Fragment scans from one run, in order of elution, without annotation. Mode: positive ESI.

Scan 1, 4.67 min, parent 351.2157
{79.0557 = 7%; 81.0706 = 14%; 91.0558 = 7%; 93.0704 = 17%; 95.0860 = 17%; 97.0652 = 7%; 99.0446 = 9%; 99.0820 = 9%; 105.0704 = 8%; 107.0871 = 17%; 109.0651 = 10%; 109.1016 = 12%; 111.0810 = 8%; 119.0872 = 11%; 121.1029 = 12%; 123.0822 = 9%; 125.0963 = 11%; 131.0874 = 7%; 133.1030 = 10%; 135.0822 = 7%; 135.1172 = 8%; 145.1013 = 7%; 147.1169 = 10%; 149.0963 = 8%; 151.1137 = 9%; 153.0930 = 7%; 333.2196 = 15%; 351.2143 = 100%}

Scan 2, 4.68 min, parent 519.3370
{81.0705 = 7%; 83.0861 = 4%; 85.0651 = 4%; 93.0704 = 6%; 95.0496 = 4%; 95.0861 = 9%; 97.1018 = 5%; 99.0445 = 4%; 105.0705 = 4%; 107.0860 = 8%; 109.0652 = 6%; 109.1014 = 6%; 111.0809 = 5%; 119.0859 = 5%; 121.1015 = 7%; 123.0806 = 5%; 125.0962 = 10%; 133.1011 = 5%; 135.0804 = 4%; 143.1066 = 4%; 147.1167 = 5%; 149.0964 = 5%; 153.0910 = 4%; 161.0959 = 4%; 163.1120 = 4%; 167.1069 = 4%; 227.1270 = 4%; 519.3349 = 100%}

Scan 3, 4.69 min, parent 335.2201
{79.0556 = 44%; 81.0705 = 83%; 85.0662 = 71%; 93.0705 = 68%; 95.0860 = 96%; 97.1017 = 56%; 99.0445 = 46%; 99.0810 = 47%; 107.0860 = 90%; 109.0664 = 49%; 109.1016 = 76%; 111.0821 = 51%; 119.0873 = 62%; 121.0413 = 62%; 121.1014 = 61%; 123.0807 = 66%; 125.0979 = 100%; 133.1013 = 54%; 136.0526 = 61%; 145.1014 = 53%; 147.1188 = 45%; 149.0963 = 53%; 159.1167 = 44%; 189.1147 = 60%; 245.0695 = 71%; 263.0804 = 54%; 317.2159 = 56%; 319.1994 = 97%}

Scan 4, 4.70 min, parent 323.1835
{81.0705 = 18%; 85.0655 = 13%; 93.0704 = 25%; 95.0496 = 11%; 95.0860 = 21%; 99.0446 = 13%; 99.0819 = 15%; 105.0703 = 11%; 107.0859 = 22%; 109.0651 = 14%; 109.1015 = 17%; 111.0821 = 11%; 119.0857 = 14%; 121.1030 = 15%; 123.0806 = 13%; 125.0961 = 12%; 133.1013 = 13%; 135.0806 = 17%; 137.0961 = 12%; 145.1031 = 12%; 147.1169 = 17%; 149.0965 = 11%; 153.0910 = 23%; 163.1117 = 12%; 193.1227 = 13%; 289.1842 = 11%; 289.2213 = 14%; 323.1883 = 100%}

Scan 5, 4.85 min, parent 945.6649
{268.2633 = 100%; 269.2665 = 20%; 371.3265 = 12%; 372.3296 = 3%}

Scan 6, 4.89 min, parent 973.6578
{268.2634 = 100%; 269.2666 = 18%; 371.3266 = 11%; 372.3298 = 3%}

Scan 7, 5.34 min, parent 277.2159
{79.0548 = 42%; 81.0341 = 31%; 81.0705 = 100%; 83.0861 = 19%; 91.0547 = 32%; 93.0704 = 92%; 95.0496 = 37%; 95.0860 = 100%; 105.0702 = 41%; 107.0858 = 73%; 109.0651 = 19%; 109.1015 = 55%; 111.0807 = 17%; 119.0857 = 32%; 121.1014 = 55%; 123.1169 = 26%; 125.0962 = 20%; 131.0856 = 17%; 133.1012 = 41%; 135.1169 = 49%; 147.1168 = 31%; 149.0233 = 77%; 149.0961 = 18%; 149.1325 = 30%; 151.1117 = 59%; 161.1324 = 29%; 179.1429 = 18%; 235.1690 = 42%}

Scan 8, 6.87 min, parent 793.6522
{85.0775 = 56%; 87.0454 = 31%; 89.0612 = 36%; 89.1047 = 6%; 99.0817 = 8%; 101.0607 = 8%; 115.0769 = 11%; 117.0927 = 39%; 127.1133 = 7%; 131.0727 = 8%; 131.0829 = 6%; 133.0877 = 25%; 145.1223 = 100%; 336.2160 = 7%; 447.3531 = 9%}

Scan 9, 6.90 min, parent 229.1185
{81.0461 = 12%; 95.0617 = 13%; 95.0859 = 17%; 106.0405 = 26%; 107.0620 = 13%; 109.1028 = 12%; 110.0717 = 21%; 112.0885 = 11%; 120.0573 = 14%; 122.0716 = 17%; 124.0889 = 11%; 146.0730 = 15%; 147.0684 = 83%; 147.0805 = 18%; 148.0886 = 37%; 149.0822 = 32%; 151.0999 = 10%; 161.0844 = 22%; 163.1002 = 14%; 165.0083 = 16%; 175.1004 = 11%; 187.0980 = 60%; 188.0946 = 48%; 188.1083 = 100%; 189.1149 = 28%; 190.1087 = 19%; 202.1123 = 14%; 214.1122 = 10%}

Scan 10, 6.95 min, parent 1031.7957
{147.8402 = 3%; 191.2099 = 3%; 207.2619 = 3%; 246.8475 = 3%; 279.0351 = 4%; 309.0524 = 3%; 417.8564 = 3%; 510.7509 = 3%; 695.2543 = 4%; 746.3785 = 4%; 802.2347 = 4%; 1031.7926 = 100%}

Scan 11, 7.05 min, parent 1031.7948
{76.6665 = 3%; 83.1465 = 3%; 145.7134 = 3%; 155.0069 = 3%; 201.4824 = 3%; 778.1100 = 4%; 1031.7952 = 100%}

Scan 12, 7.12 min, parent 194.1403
{83.0610 = 27%; 85.0766 = 36%; 89.0603 = 20%; 95.0607 = 29%; 97.0764 = 35%; 98.0716 = 22%; 108.0561 = 19%; 109.0764 = 36%; 110.0717 = 51%; 111.0920 = 74%; 112.0874 = 100%; 122.0717 = 22%; 123.0668 = 28%; 124.0872 = 25%; 125.0836 = 17%; 135.0443 = 62%; 136.0869 = 83%; 137.1090 = 21%; 138.1025 = 22%; 149.0822 = 44%; 150.0662 = 18%; 150.1025 = 26%; 151.0974 = 35%; 152.1183 = 32%; 153.1153 = 51%; 177.1135 = 57%; 178.1361 = 18%; 194.1427 = 66%}

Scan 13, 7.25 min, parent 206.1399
{83.0611 = 30%; 95.0608 = 37%; 97.0766 = 37%; 98.0720 = 22%; 109.0765 = 30%; 110.0717 = 47%; 111.0920 = 30%; 112.0873 = 51%; 113.9639 = 29%; 115.9643 = 66%; 122.0715 = 42%; 123.0918 = 29%; 124.0872 = 68%; 133.9747 = 27%; 137.0821 = 84%; 148.0867 = 75%; 149.0822 = 23%; 150.1028 = 29%; 157.0058 = 23%; 161.0822 = 39%; 163.0976 = 52%; 164.0952 = 54%; 164.1203 = 34%; 165.0788 = 26%; 165.1134 = 84%; 179.0926 = 33%; 189.1134 = 53%; 206.1430 = 100%}

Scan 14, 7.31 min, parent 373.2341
{90.9773 = 78%; 283.2644 = 3%; 327.1927 = 8%; 327.2270 = 100%; 328.2301 = 21%; 329.2499 = 3%; 373.2368 = 23%}

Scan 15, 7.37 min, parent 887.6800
{87.0450 = 1%; 887.6794 = 100%}

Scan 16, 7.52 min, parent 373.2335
{90.9772 = 67%; 104.1090 = 2%; 109.0771 = 3%; 112.0891 = 3%; 204.0451 = 3%; 218.0110 = 2%; 297.0500 = 3%; 327.1921 = 7%; 327.2268 = 100%; 328.2298 = 23%; 373.2388 = 24%}

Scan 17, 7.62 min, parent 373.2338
{83.0618 = 3%; 90.9772 = 71%; 123.0930 = 2%; 185.0858 = 3%; 210.1503 = 2%; 261.8848 = 2%; 327.1935 = 7%; 327.2270 = 100%; 328.2302 = 28%; 373.2359 = 25%}

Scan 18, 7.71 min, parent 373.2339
{80.9490 = 4%; 90.9772 = 78%; 99.0455 = 3%; 145.1025 = 3%; 303.9626 = 2%; 327.1937 = 5%; 327.2274 = 100%; 328.2303 = 35%; 373.2386 = 26%}

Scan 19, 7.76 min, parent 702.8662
{90.9772 = 38%; 158.9641 = 48%; 226.9515 = 100%; 227.9549 = 5%; 294.9388 = 7%; 362.9263 = 23%; 430.9138 = 6%}

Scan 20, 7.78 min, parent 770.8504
{79.0554 = 6%; 80.9488 = 14%; 89.0611 = 24%; 90.9771 = 57%; 124.0578 = 4%; 133.0869 = 7%; 158.9638 = 63%; 216.9245 = 8%; 226.9514 = 100%; 286.9904 = 58%; 294.9436 = 8%; 296.8700 = 18%; 306.9003 = 5%; 309.2804 = 5%; 311.7915 = 4%; 323.9883 = 5%; 362.9304 = 15%; 481.9533 = 5%; 525.3027 = 4%; 702.4037 = 5%; 725.8404 = 8%; 727.7020 = 5%; 730.9890 = 6%; 745.9653 = 5%; 752.1768 = 5%; 762.6251 = 5%; 769.2039 = 5%}

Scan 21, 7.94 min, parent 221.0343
{84.9611 = 5%; 90.9772 = 11%; 91.0554 = 2%; 111.9687 = 23%; 112.9680 = 3%; 113.9655 = 7%; 119.0509 = 14%; 129.9807 = 7%; 135.0456 = 3%; 139.9651 = 26%; 140.9629 = 3%; 149.0244 = 4%; 153.9803 = 11%; 154.0289 = 10%; 155.9763 = 4%; 157.9740 = 25%; 158.9748 = 9%; 163.0410 = 5%; 175.9646 = 7%; 178.1255 = 13%; 198.0186 = 100%; 198.9780 = 10%; 199.0246 = 5%; 200.0169 = 31%}

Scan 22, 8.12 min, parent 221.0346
{90.9772 = 10%; 119.0494 = 7%; 149.0255 = 3%; 154.0290 = 12%; 156.0287 = 3%; 163.0413 = 3%; 178.1227 = 8%; 198.0186 = 100%; 199.0218 = 7%; 200.0167 = 34%; 221.0347 = 10%}

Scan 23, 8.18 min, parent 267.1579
{81.0713 = 5%; 84.9396 = 4%; 89.0610 = 4%; 99.0451 = 8%; 105.0714 = 5%; 107.0870 = 5%; 123.0805 = 5%; 149.0969 = 4%; 167.1093 = 7%; 191.1082 = 5%; 202.8961 = 5%; 206.9099 = 5%; 209.1185 = 11%; 216.8908 = 48%; 220.9076 = 7%; 234.9051 = 31%; 243.8931 = 6%; 244.8855 = 81%; 245.0492 = 6%; 245.8907 = 16%; 249.1504 = 8%; 267.1565 = 100%}

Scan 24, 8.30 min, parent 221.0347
{90.9772 = 8%; 119.0495 = 5%; 149.0256 = 3%; 154.0287 = 12%; 156.0291 = 2%; 174.9872 = 2%; 178.1225 = 6%; 198.0186 = 100%; 199.0221 = 6%; 199.9996 = 3%; 200.0199 = 36%; 221.0344 = 8%}

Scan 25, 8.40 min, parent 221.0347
{90.9772 = 9%; 119.0495 = 5%; 149.0232 = 4%; 154.0288 = 10%; 156.0287 = 2%; 178.1225 = 7%; 197.9932 = 3%; 198.0186 = 100%; 199.0219 = 7%; 200.0167 = 37%; 221.0345 = 9%}

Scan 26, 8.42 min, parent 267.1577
{81.0714 = 4%; 84.9607 = 9%; 85.0658 = 4%; 86.0606 = 4%; 99.0453 = 7%; 109.0658 = 6%; 109.1024 = 6%; 113.0621 = 4%; 121.1029 = 6%; 125.0609 = 5%; 125.0975 = 5%; 151.1133 = 4%; 171.1189 = 4%; 191.1096 = 5%; 198.0221 = 4%; 209.1190 = 8%; 216.8907 = 61%; 217.8934 = 5%; 233.9091 = 5%; 234.9016 = 33%; 235.9063 = 4%; 243.8913 = 6%; 244.8859 = 100%; 245.8910 = 7%; 249.1508 = 17%; 256.9428 = 4%; 267.1562 = 97%}

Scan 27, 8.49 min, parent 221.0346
{90.9772 = 12%; 119.0496 = 8%; 149.0245 = 4%; 154.0286 = 10%; 156.0278 = 2%; 178.1229 = 6%; 198.0186 = 100%; 199.0221 = 6%; 200.0166 = 35%; 221.0349 = 9%}

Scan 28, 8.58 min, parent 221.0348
{90.9782 = 13%; 119.0507 = 10%; 149.0255 = 8%; 154.0289 = 10%; 163.0408 = 2%; 174.9865 = 2%; 178.1225 = 9%; 198.0185 = 100%; 199.0225 = 7%; 200.0200 = 34%; 221.0347 = 7%}

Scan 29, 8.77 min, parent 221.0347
{90.9772 = 16%; 119.0494 = 9%; 149.0256 = 5%; 154.0287 = 9%; 163.0416 = 6%; 178.1229 = 9%; 198.0185 = 100%; 199.0221 = 8%; 200.0169 = 32%; 221.0347 = 11%}

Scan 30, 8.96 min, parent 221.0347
{90.9771 = 20%; 91.0553 = 2%; 119.0494 = 9%; 135.0453 = 3%; 149.0242 = 3%; 154.0291 = 9%; 163.0414 = 5%; 174.9873 = 4%; 178.1253 = 12%; 198.0185 = 100%; 199.0249 = 6%; 200.0198 = 35%; 221.0343 = 10%}

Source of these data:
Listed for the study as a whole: Homo sapiens, environmental samples
Acquired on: Orbitrap (Q-Exactive)
Preparation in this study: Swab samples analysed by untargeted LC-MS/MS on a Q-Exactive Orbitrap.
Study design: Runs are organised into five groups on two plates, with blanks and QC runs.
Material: swab
Accession: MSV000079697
